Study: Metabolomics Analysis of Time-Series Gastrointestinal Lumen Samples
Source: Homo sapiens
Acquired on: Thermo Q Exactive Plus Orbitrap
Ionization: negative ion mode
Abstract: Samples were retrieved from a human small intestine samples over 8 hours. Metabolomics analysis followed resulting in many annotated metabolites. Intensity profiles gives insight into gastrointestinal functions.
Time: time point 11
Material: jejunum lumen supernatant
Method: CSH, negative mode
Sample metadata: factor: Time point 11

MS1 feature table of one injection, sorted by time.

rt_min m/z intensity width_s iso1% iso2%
5.42 316.1029 3.0e5 5 - -
5.42 157.0855 1.6e5 4 - -
5.42 290.1750 1.1e5 3 - -
5.42 379.2675 1.5e5 2 - -
5.42 143.0697 1.3e5 3 - -
5.42 383.1733 1.3e5 4 - -
5.42 302.0875 1.1e5 3 - -
5.43 126.9996 1.0e6 2 - -
5.43 293.1748 8.6e5 6 - -
5.43 464.3288 7.2e5 5 - -
5.43 298.1289 3.7e5 6 - -
5.43 213.0202 1.7e5 19 - -
5.43 148.1116 1.6e5 6 - -
5.43 236.9702 1.6e5 2 - -
5.43 226.0895 1.6e5 6 - -
5.43 465.3245 1.5e5 5 - -
5.43 159.1012 1.3e5 2 - -
5.43 672.4136 1.3e5 2 - -
5.43 126.0908 1.2e5 5 - -
5.43 215.0810 1.2e5 2 - -
5.43 143.0196 1.2e5 6 - -
5.43 288.0298 1.1e5 4 - -
5.43 352.2118 1.1e5 3 - -
5.44 284.2666 1.8e5 7 - -
5.44 199.1692 1.4e5 7 - -
5.44 420.3215 1.2e5 5 - -
5.44 135.0343 2.0e5 3 - -
5.44 212.0483 1.5e5 5 - -
5.44 284.9895 1.1e5 5 - -
5.45 137.0259 1.4e5 6 - -
5.45 242.9842 1.0e5 7 - -
5.46 220.0189 1.5e5 5 - -
5.46 330.9988 9.4e4 9 - -
5.46 212.0991 2.2e5 15 - -
5.46 121.0279 1.3e5 3 - -
5.46 115.9191 1.2e5 4 - -
5.47 116.0238 9.5e4 13 - -
5.47 212.0137 7.7e5 2 - -
5.47 481.3287 6.1e5 10 37 52
5.48 445.2199 2.4e5 3 - -
5.48 1173.7563 1.6e5 4 - -
5.49 300.9110 1.0e5 3 - -
5.50 598.4955 1.4e5 4 - -
5.50 792.5729 1.2e5 4 - -
5.50 297.1518 1.4e5 1 - -
5.51 381.3724 1.0e6 4 31 -
5.51 947.8047 7.5e5 3 67 -
5.52 533.4198 8.9e5 4 51 -
5.52 118.3493 7.4e5 4 - -
5.52 212.9257 2.9e5 4 - -
5.52 118.6002 2.3e5 4 - -
5.52 1177.7797 2.0e5 3 - -
5.52 118.3520 3.7e5 4 - -
5.52 516.4041 3.1e5 3 - -
5.52 491.4088 2.8e5 2 - -
5.52 118.6028 1.4e5 4 - -
5.52 127.3439 1.1e5 4 - -
5.53 467.3643 7.4e5 5 35 29
5.53 536.3940 4.5e5 5 52 -
5.53 477.3931 3.1e5 4 22 -
5.54 1175.7722 5.5e5 4 98 -
5.55 276.9905 1.5e5 5 - -
5.55 212.0959 2.9e5 28 - -
5.56 818.5897 8.7e5 4 58 15
5.56 214.0800 8.5e5 3 - -
5.56 1211.7496 1.5e5 3 58 -
5.57 439.2821 2.2e5 5 - -
5.58 140.9996 7.9e5 13 - -
5.58 156.9418 2.1e5 10 - -
5.58 212.1026 1.2e5 5 - -
5.58 212.1088 1.1e5 8 - -
5.59 240.9444 1.1e5 3 - -
5.60 135.0343 2.5e5 15 - -
5.60 232.9780 2.1e5 15 - -
5.60 155.9454 1.8e5 15 - -
5.60 156.9795 1.1e5 12 - -
5.60 284.9894 9.9e4 6 - -
5.60 895.6210 9.9e4 2 - -
5.61 297.1521 9.6e4 9 - -
5.62 176.9479 2.7e5 28 - -
5.62 344.9291 1.3e5 6 - -
5.62 414.8856 1.2e5 2 - -
5.63 234.9197 2.7e5 28 - -
5.63 590.4905 1.5e5 2 - -
5.63 382.9139 1.1e5 4 - -
5.63 602.5034 9.6e4 3 - -
5.63 126.9996 9.6e5 19 - -
5.63 212.0482 1.7e5 9 - -
5.64 212.0135 8.1e5 3 - -
5.64 210.9304 3.5e5 28 - -
5.64 370.2426 1.5e5 8 - -
5.64 213.1322 1.4e5 14 - -
5.65 233.9230 1.6e5 10 - -
5.65 358.9938 1.5e5 8 - -
5.65 146.0232 1.1e5 3 - -
5.65 486.8985 1.0e5 5 - -
5.67 596.5244 9.5e5 4 44 12
5.67 924.6431 5.3e5 4 44 -
5.67 599.4986 4.3e5 4 41 -
5.67 876.6223 3.3e5 4 - -
